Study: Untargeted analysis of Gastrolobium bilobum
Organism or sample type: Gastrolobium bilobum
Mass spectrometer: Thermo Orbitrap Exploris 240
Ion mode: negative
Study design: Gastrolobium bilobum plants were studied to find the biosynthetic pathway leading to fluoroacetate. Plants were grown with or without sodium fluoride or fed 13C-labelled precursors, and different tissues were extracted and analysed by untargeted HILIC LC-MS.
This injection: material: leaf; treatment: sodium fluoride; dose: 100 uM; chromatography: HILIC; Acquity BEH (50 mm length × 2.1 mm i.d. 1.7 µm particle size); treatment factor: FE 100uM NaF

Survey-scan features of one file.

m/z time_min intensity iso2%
343.0457 2.17 1.2e5 -
278.0518 2.17 9.6e4 -
344.9790 2.17 7.6e4 -
453.0738 2.17 7.2e4 -
304.0027 2.17 6.8e4 -
293.0490 2.18 5.6e5 -
318.9799 2.18 9.3e4 -
288.9546 2.18 7.8e4 -
128.9596 2.18 6.2e4 -
93.0206 2.18 1.5e5 -
161.0455 2.18 9.0e4 -
305.0127 2.18 1.4e5 -
168.9893 2.18 6.1e4 -
250.0181 2.18 8.3e4 -
383.0834 2.19 2.1e5 -
68.9959 2.19 1.1e5 -
182.9778 2.19 1.0e5 -
394.8906 2.19 7.1e4 -
327.0311 2.19 1.1e5 -
326.9033 2.19 9.4e4 -
259.0435 2.19 3.8e5 -
332.0835 2.19 2.0e5 -
269.0878 2.19 1.6e5 -
405.1012 2.19 1.6e5 -
305.0643 2.19 1.3e5 -
461.1514 2.19 1.7e5 -
377.0857 2.19 1.6e5 -
455.1019 2.19 1.1e5 -
316.9476 2.19 6.8e4 -
387.1145 2.20 3.8e5 -
404.1047 2.20 2.7e5 -
197.9632 2.20 1.3e5 -
533.1724 2.20 1.0e5 -
290.9524 2.20 7.6e4 -
379.0839 2.20 6.0e4 -
171.0064 2.20 1.1e5 -
547.1879 2.20 9.0e4 -
277.0370 2.20 7.3e4 -
201.1357 2.20 5.5e4 -
144.9235 2.20 5.3e4 -
401.1302 2.20 1.9e5 -
418.1203 2.20 1.8e5 -
469.1177 2.20 1.1e5 -
391.1016 2.20 6.6e4 -
98.9068 2.20 6.1e4 -
347.0346 2.21 1.2e5 -
291.0469 2.21 7.7e4 -
420.0135 2.21 7.0e4 -
244.0215 2.21 6.0e4 -
254.0154 2.21 2.4e5 -
361.9819 2.21 1.8e5 -
428.1044 2.21 5.9e4 -
219.0146 2.21 5.4e4 -
133.0142 2.22 4.5e5 -
390.8703 2.22 3.8e5 -
305.0490 2.22 2.7e5 -
248.9218 2.22 1.9e5 -
547.1029 2.22 1.9e5 -
249.9422 2.22 1.1e5 -
68.0016 2.22 1.0e5 -
231.9469 2.22 9.4e4 -
398.0315 2.22 9.1e4 -
355.0458 2.22 7.2e4 -
292.0054 2.22 6.8e4 -
470.9725 2.22 5.6e4 -
96.0454 2.22 5.2e4 -
142.0146 2.22 5.1e4 -
330.0444 2.22 6.1e5 -
254.0518 2.22 4.3e5 -
454.1201 2.22 3.8e5 -
233.9361 2.22 2.5e5 -
158.0458 2.22 2.5e5 -
202.0358 2.22 2.3e5 -
356.9793 2.22 1.8e5 -
325.0526 2.22 1.7e5 -
376.0499 2.22 1.5e5 -
352.0262 2.22 1.2e5 -
231.9166 2.22 1.0e5 -
402.9849 2.22 9.5e4 -
339.8383 2.22 8.4e4 -
429.9690 2.22 8.3e4 -
240.8708 2.22 6.9e4 -
221.9027 2.22 5.9e4 -
454.0846 2.22 5.6e4 -
143.9520 2.22 5.6e4 -
426.0467 2.22 5.2e4 -
90.9998 2.22 3.6e5 -
218.0670 2.22 1.4e5 -
182.9775 2.22 8.8e4 -
175.9418 2.22 5.3e4 -
360.0339 2.22 5.1e4 -
91.0002 2.23 3.1e5 -
311.0056 2.23 7.5e4 -
245.0138 2.23 5.0e4 -
406.1203 2.23 3.0e5 -
343.1246 2.23 1.4e5 -
535.1883 2.23 1.1e5 -
389.1301 2.23 2.4e5 -
379.1012 2.23 1.9e5 30
457.1175 2.23 1.1e5 -
394.8910 2.23 8.0e4 -
180.8996 2.23 5.4e4 -
247.9601 2.23 5.1e4 -
248.9603 2.23 1.5e5 -
367.9062 2.23 9.2e4 -
82.9719 2.23 6.9e4 -
259.0435 2.24 3.3e5 -
197.9632 2.24 1.9e5 -
258.9159 2.24 1.1e5 -
180.9731 2.24 1.0e5 -
129.9758 2.24 1.0e5 -
184.9928 2.24 7.9e4 -
146.9660 2.24 4.4e5 -
91.0000 2.24 3.7e5 -
226.9964 2.24 1.5e5 -
335.0597 2.25 3.6e5 -
306.0765 2.25 1.7e5 -
330.0676 2.25 1.4e5 -
68.9959 2.25 1.1e5 -
387.0310 2.25 8.2e4 -
366.9971 2.25 8.1e4 -
352.0497 2.25 6.5e4 -
365.0490 2.25 1.0e5 -
377.0856 2.25 9.7e4 -
403.0473 2.25 9.5e4 -
404.1047 2.25 1.6e5 -
387.1146 2.25 1.2e5 -
182.9804 2.25 8.8e4 -
455.1016 2.25 6.5e4 -
148.9188 2.25 5.6e4 -
418.1202 2.25 1.8e5 -
187.1201 2.25 1.5e5 -
469.1177 2.25 8.5e4 -
194.9886 2.25 5.7e4 -
193.0354 2.26 9.2e4 -
91.0005 2.26 4.0e5 -
401.1302 2.26 1.4e5 -
232.9448 2.26 9.3e4 -
260.9162 2.26 5.7e4 -
355.1248 2.26 5.6e4 -
328.9040 2.26 5.6e4 -
332.8696 2.26 5.2e4 -
254.9264 2.26 5.0e4 -
164.9570 2.26 1.9e5 -
264.8819 2.26 6.1e4 -
290.9526 2.26 5.5e4 -
383.1196 2.27 3.9e5 -
305.0490 2.27 2.8e5 -
248.9219 2.27 1.6e5 -
355.0459 2.27 9.4e4 -
173.0091 2.27 1.1e5 -
284.9159 2.27 1.1e5 -
186.9341 2.27 1.0e5 -
305.8850 2.27 7.3e4 -
230.9407 2.27 5.6e4 -
316.8535 2.27 5.1e4 -
233.9299 2.27 5.0e5 -
193.0266 2.27 2.6e5 -
325.0778 2.27 5.2e4 -
314.9055 2.27 5.0e5 -
390.8704 2.27 4.3e5 -
360.0338 2.27 1.7e5 -
196.9761 2.27 1.6e5 -
307.0072 2.27 1.1e5 -
68.9959 2.27 9.0e4 -
227.0561 2.27 8.9e4 -
332.9858 2.27 6.7e4 -
251.9891 2.27 6.4e4 -
597.7984 2.27 5.5e4 -
193.9078 2.27 5.2e4 -
365.0492 2.27 5.1e4 -
260.9593 2.28 3.5e5 -
230.0069 2.28 2.6e5 -
182.9988 2.28 1.1e5 -
209.0303 2.28 9.0e4 -
586.8069 2.28 6.2e4 -
337.0545 2.28 5.8e4 -
132.0302 2.28 5.1e5 10
93.0079 2.28 4.9e5 -
288.9968 2.28 3.3e5 -
238.8976 2.28 1.2e5 -
277.0329 2.28 1.1e5 -
307.0437 2.28 9.5e4 -
150.9707 2.28 6.5e4 -
446.8201 2.28 6.1e4 -
233.1507 2.28 5.7e4 -
412.8823 2.28 5.1e5 -
196.8947 2.28 3.2e5 -
142.9751 2.28 2.5e5 -
207.0146 2.28 2.1e5 -
289.8691 2.28 1.7e5 -
387.8460 2.28 1.2e5 -
388.8758 2.28 6.0e4 -
335.0387 2.28 5.7e4 -
226.8013 2.28 5.7e4 -
390.9003 2.28 5.4e5 -
335.8746 2.28 2.4e5 -
230.9912 2.28 2.4e5 -
510.8591 2.28 1.7e5 -
488.8770 2.28 1.3e5 -
